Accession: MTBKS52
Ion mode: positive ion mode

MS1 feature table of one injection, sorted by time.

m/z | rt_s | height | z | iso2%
117.937 | 6 | 1.4e1 | - | -
139.960 | 6 | 9.7e0 | - | -
112.962 | 7 | 1.2e1 | - | -
145.932 | 7 | 2.5e1 | - | -
114.969 | 10 | 1.3e1 | - | -
139.964 | 10 | 1.1e1 | - | -
114.962 | 11 | 1.2e1 | - | -
186.954 | 12 | 2.4e1 | - | -
195.918 | 12 | 9.1e0 | - | -
139.022 | 12 | 8.1e0 | - | -
145.929 | 14 | 2.1e1 | - | -
186.958 | 16 | 3.1e1 | - | -
117.936 | 16 | 1.5e1 | - | -
258.889 | 18 | 1.2e1 | - | -
156.959 | 18 | 8.1e0 | - | -
112.953 | 19 | 1.2e1 | - | -
128.948 | 19 | 4.1e1 | - | -
186.960 | 20 | 2.8e1 | - | -
303.890 | 20 | 1.0e1 | - | -
139.960 | 20 | 8.7e0 | - | -
186.954 | 21 | 2.4e1 | - | -
107.952 | 21 | 8.6e0 | - | -
113.960 | 23 | 3.6e1 | - | -
143.960 | 24 | 1.9e1 | - | -
130.966 | 25 | 4.2e1 | - | -
186.951 | 25 | 2.2e1 | - | -
142.961 | 27 | 1.6e1 | - | -
163.939 | 27 | 9.3e0 | - | -
117.934 | 28 | 2.4e1 | - | -
112.957 | 28 | 1.0e1 | - | -
113.964 | 29 | 4.8e1 | - | -
135.943 | 30 | 1.0e1 | - | -
128.949 | 32 | 4.9e1 | - | -
157.999 | 32 | 1.3e1 | - | -
158.960 | 33 | 6.7e1 | - | -
113.961 | 35 | 5.0e1 | - | -
117.931 | 37 | 1.7e1 | - | -
186.945 | 39 | 1.2e1 | - | -
146.165 | 41 | 2.4e1 | - | -
526.894 | 42 | 5.9e1 | - | -
